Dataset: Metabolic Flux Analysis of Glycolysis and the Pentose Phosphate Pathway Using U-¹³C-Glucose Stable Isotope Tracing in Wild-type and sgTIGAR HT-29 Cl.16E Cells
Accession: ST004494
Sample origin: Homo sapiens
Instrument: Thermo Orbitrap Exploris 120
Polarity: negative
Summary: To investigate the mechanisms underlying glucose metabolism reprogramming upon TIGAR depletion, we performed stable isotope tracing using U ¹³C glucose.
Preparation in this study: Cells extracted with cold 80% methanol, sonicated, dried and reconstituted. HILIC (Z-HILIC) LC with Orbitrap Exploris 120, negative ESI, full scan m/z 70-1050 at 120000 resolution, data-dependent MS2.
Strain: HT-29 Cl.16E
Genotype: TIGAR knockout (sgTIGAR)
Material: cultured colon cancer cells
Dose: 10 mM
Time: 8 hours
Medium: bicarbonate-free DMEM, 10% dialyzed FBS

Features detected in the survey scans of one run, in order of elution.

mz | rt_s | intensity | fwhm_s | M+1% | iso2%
561.486 | 23 | 6.6e5 | 2 | - | -
353.200 | 23 | 6.1e5 | 2 | - | -
73.030 | 23 | 6.1e5 | 41 | - | -
307.264 | 23 | 6.0e5 | 3 | - | -
112.986 | 23 | 5.8e5 | 6 | - | -
338.124 | 23 | 5.0e5 | 2 | - | -
711.306 | 23 | 4.8e5 | 2 | - | -
447.271 | 23 | 4.1e5 | 2 | - | -
852.611 | 23 | 3.7e5 | 5 | - | -
70.816 | 23 | 2.8e5 | 2 | - | -
585.510 | 23 | 1.8e6 | 2 | 40 | -
289.087 | 23 | 1.6e6 | 2 | 21 | -
751.248 | 23 | 1.5e6 | 2 | 41 | 54
341.270 | 23 | 1.3e6 | 3 | - | -
239.060 | 23 | 1.1e6 | 5 | - | -
737.232 | 23 | 1.1e6 | 2 | 41 | 62
791.487 | 23 | 1.1e6 | 3 | - | -
347.203 | 23 | 1.1e6 | 2 | - | -
773.533 | 23 | 1.0e6 | 2 | - | -
266.147 | 23 | 9.8e5 | 2 | - | -
719.243 | 23 | 9.2e5 | 2 | - | -
395.244 | 23 | 8.4e5 | 2 | - | -
685.290 | 23 | 7.6e5 | 1 | 55 | -
697.468 | 23 | 7.4e5 | 2 | 64 | -
347.151 | 23 | 7.4e5 | 2 | - | -
364.255 | 23 | 7.0e5 | 2 | - | -
225.025 | 23 | 6.3e5 | 3 | - | -
341.206 | 23 | 6.1e5 | 2 | - | -
559.471 | 23 | 5.3e5 | 3 | - | -
318.980 | 23 | 5.2e5 | 2 | - | -
611.525 | 23 | 4.8e5 | 1 | - | -
75.700 | 23 | 4.6e5 | 2 | - | -
282.246 | 23 | 4.3e5 | 4 | - | -
700.436 | 23 | 3.9e5 | 1 | - | -
183.012 | 23 | 3.5e5 | 2 | - | -
171.103 | 23 | 1.3e6 | 3 | - | -
533.455 | 23 | 9.3e5 | 3 | - | -
866.591 | 23 | 8.6e5 | 2 | 79 | -
267.273 | 23 | 7.1e5 | 4 | - | -
830.592 | 23 | 6.7e5 | 6 | - | -
824.581 | 23 | 6.5e5 | 3 | - | -
295.264 | 23 | 6.2e5 | 3 | - | -
353.210 | 23 | 6.1e5 | 2 | - | -
679.281 | 23 | 5.8e5 | 2 | - | -
606.859 | 23 | 5.7e5 | 4 | - | -
800.582 | 23 | 5.2e5 | 1 | - | -
96.960 | 23 | 5.1e5 | 1 | - | -
419.239 | 23 | 4.5e5 | 3 | - | -
277.181 | 23 | 3.8e5 | 2 | - | -
366.226 | 23 | 3.7e5 | 1 | - | -
822.566 | 23 | 3.3e5 | 4 | - | -
225.150 | 23 | 3.3e5 | 2 | - | -
201.071 | 23 | 1.4e6 | 3 | - | -
90.010 | 23 | 9.2e5 | 1 | - | -
832.632 | 23 | 6.0e5 | 5 | - | -
778.587 | 23 | 5.8e5 | 5 | 75 | -
335.221 | 23 | 4.8e5 | 3 | - | -
851.599 | 23 | 4.3e5 | 4 | - | -
212.075 | 23 | 3.8e5 | 2 | - | -
193.087 | 23 | 2.9e5 | 3 | - | -
295.305 | 23 | 2.3e5 | 2 | - | -
91.030 | 24 | 1.7e6 | 1 | - | -
842.592 | 24 | 1.3e6 | 5 | 54 | -
200.012 | 24 | 1.0e6 | 1 | - | -
864.576 | 24 | 9.9e5 | 4 | 50 | -
847.617 | 24 | 8.7e5 | 5 | 49 | -
277.217 | 24 | 8.6e5 | 3 | - | -
184.984 | 24 | 7.7e5 | 2 | - | -
134.895 | 24 | 7.5e5 | 3 | - | -
271.287 | 24 | 6.9e5 | 3 | - | -
340.210 | 24 | 6.0e5 | 4 | - | -
826.597 | 24 | 5.2e5 | 2 | - | -
809.624 | 24 | 5.2e5 | 4 | - | -
299.202 | 24 | 1.5e6 | 3 | - | -
338.239 | 24 | 1.2e6 | 4 | - | -
840.576 | 24 | 9.1e5 | 5 | 57 | -
269.280 | 24 | 8.8e5 | 3 | - | -
268.236 | 24 | 6.7e5 | 3 | - | -
149.061 | 24 | 5.9e5 | 4 | - | -
158.061 | 24 | 5.9e5 | 2 | - | -
828.614 | 24 | 5.7e5 | 5 | - | -
850.596 | 24 | 4.6e5 | 4 | - | -
381.134 | 24 | 4.6e5 | 2 | - | -
251.202 | 24 | 4.3e5 | 3 | - | -
300.088 | 24 | 4.0e5 | 2 | - | -
820.590 | 24 | 1.5e6 | 5 | - | -
748.529 | 24 | 1.2e6 | 4 | 60 | -
799.561 | 24 | 1.1e6 | 2 | 36 | -
814.560 | 24 | 9.8e5 | 5 | 51 | -
239.202 | 24 | 8.8e5 | 2 | - | -
422.328 | 24 | 7.7e5 | 2 | - | -
838.560 | 24 | 7.6e5 | 4 | 59 | -
794.574 | 24 | 7.4e5 | 5 | 46 | -
773.546 | 24 | 7.2e5 | 4 | - | -
772.529 | 24 | 6.5e5 | 4 | - | -
277.145 | 24 | 6.2e5 | 2 | - | -
829.620 | 24 | 5.8e5 | 3 | - | -
827.592 | 24 | 5.6e5 | 2 | - | -
771.530 | 24 | 3.8e5 | 2 | - | -
778.560 | 24 | 3.0e5 | 3 | - | -
488.088 | 24 | 2.9e5 | 2 | - | -
774.544 | 25 | 7.7e5 | 3 | - | -
830.626 | 25 | 7.3e5 | 4 | 79 | -
742.539 | 25 | 6.3e5 | 5 | - | -
237.117 | 25 | 5.2e5 | 1 | - | -
134.047 | 25 | 4.3e5 | 2 | - | -
750.564 | 25 | 2.3e5 | 4 | - | -
722.514 | 25 | 1.9e6 | 3 | 41 | -
802.560 | 25 | 9.8e5 | 3 | 36 | -
776.544 | 25 | 7.8e5 | 5 | - | -
734.477 | 25 | 3.2e5 | 2 | - | -
116.025 | 25 | 2.7e5 | 2 | - | -
321.220 | 25 | 2.6e5 | 1 | - | -
321.244 | 25 | 2.1e5 | 3 | - | -
793.571 | 25 | 1.9e6 | 4 | - | -
354.247 | 25 | 1.8e6 | 3 | 32 | -
357.150 | 25 | 1.7e6 | 4 | 27 | -
805.610 | 25 | 1.1e6 | 6 | 56 | 78
309.205 | 25 | 8.8e5 | 3 | - | -
804.576 | 25 | 7.7e5 | 6 | 51 | -
821.598 | 25 | 7.1e5 | 5 | 52 | -
833.635 | 25 | 6.6e5 | 4 | - | -
217.976 | 25 | 6.2e5 | 1 | - | -
748.550 | 25 | 5.9e5 | 5 | - | -
239.242 | 25 | 4.1e5 | 3 | - | -
203.074 | 25 | 3.7e5 | 5 | - | -
688.492 | 25 | 3.5e5 | 4 | - | -
358.242 | 25 | 3.0e5 | 4 | - | -
786.529 | 25 | 2.8e5 | 4 | - | -
606.849 | 25 | 2.1e5 | 3 | - | -
461.294 | 25 | 2.1e5 | 2 | - | -
84.726 | 25 | 1.9e5 | 3 | - | -
299.259 | 25 | 1.6e6 | 4 | 26 | -
802.597 | 25 | 1.4e6 | 6 | - | -
803.601 | 25 | 1.3e6 | 5 | - | -
804.610 | 25 | 1.2e6 | 6 | - | -
762.508 | 25 | 1.2e6 | 4 | 43 | -
223.170 | 25 | 5.8e5 | 3 | - | -
237.186 | 25 | 5.7e5 | 2 | - | -
90.731 | 25 | 4.4e5 | 5 | - | -
801.591 | 25 | 4.2e5 | 3 | - | -
750.528 | 25 | 3.6e5 | 2 | 61 | -
812.545 | 25 | 3.6e5 | 2 | - | -
800.593 | 25 | 3.5e5 | 3 | - | -
772.563 | 25 | 3.3e5 | 4 | - | -
763.570 | 25 | 2.2e5 | 2 | - | -
771.560 | 25 | 1.9e5 | 2 | - | -
833.604 | 25 | 1.8e5 | 3 | - | -
776.581 | 26 | 1.8e6 | 5 | 59 | -
195.139 | 26 | 1.6e6 | 2 | 12 | -
135.045 | 26 | 1.3e6 | 2 | - | -
774.567 | 26 | 9.0e5 | 6 | 78 | -
766.541 | 26 | 7.5e5 | 4 | 36 | -
144.046 | 26 | 5.4e5 | 1 | - | -
319.228 | 26 | 4.9e5 | 2 | - | -
779.555 | 26 | 3.6e5 | 2 | - | -
283.228 | 26 | 3.3e5 | 4 | - | -
794.537 | 26 | 2.8e5 | 4 | - | -
825.582 | 26 | 2.3e5 | 3 | - | -
237.235 | 26 | 2.3e5 | 2 | - | -
775.548 | 26 | 2.2e5 | 2 | - | -
248.973 | 26 | 2.1e5 | 2 | - | -
362.291 | 26 | 2.0e5 | 2 | - | -
295.138 | 26 | 1.9e5 | 1 | - | -
239.129 | 26 | 1.2e6 | 2 | 13 | -
714.508 | 26 | 1.2e6 | 5 | 51 | -
168.989 | 26 | 1.1e6 | 12 | - | -
211.170 | 26 | 1.1e6 | 3 | 17 | -
295.228 | 26 | 9.5e5 | 3 | - | -
151.040 | 26 | 9.5e5 | 1 | - | -
138.019 | 26 | 7.5e5 | 1 | - | -
349.144 | 26 | 6.7e5 | 4 | - | -
716.524 | 26 | 5.3e5 | 3 | - | -
738.508 | 26 | 4.9e5 | 3 | - | -
686.477 | 26 | 4.3e5 | 4 | 43 | -
281.173 | 26 | 3.3e5 | 2 | - | -
136.017 | 26 | 3.1e5 | 1 | - | -
207.139 | 26 | 3.0e5 | 4 | - | -
773.567 | 26 | 2.8e5 | 2 | - | -
737.517 | 26 | 2.8e5 | 3 | - | -
277.181 | 26 | 2.7e5 | 2 | - | -
373.144 | 26 | 2.4e5 | 2 | - | -
796.578 | 26 | 2.3e5 | 3 | - | -
287.150 | 26 | 2.0e5 | 2 | - | -
185.155 | 26 | 1.2e6 | 2 | - | -
121.029 | 26 | 1.1e6 | 1 | - | -
314.216 | 26 | 7.3e5 | 3 | - | -
765.542 | 26 | 7.2e5 | 5 | - | -
736.492 | 26 | 4.9e5 | 3 | 34 | -
255.197 | 26 | 4.2e5 | 3 | - | -
87.841 | 26 | 4.2e5 | 4 | - | -
740.524 | 26 | 4.2e5 | 1 | - | -
224.056 | 26 | 3.7e5 | 1 | - | -
209.204 | 26 | 2.2e5 | 1 | - | -
443.248 | 26 | 1.9e5 | 2 | - | -
87.617 | 26 | 1.9e5 | 3 | - | -
311.223 | 26 | 5.5e5 | 4 | - | -
819.551 | 26 | 3.9e5 | 7 | 45 | -
410.235 | 26 | 3.0e5 | 3 | - | -
209.085 | 26 | 2.6e5 | 1 | - | -
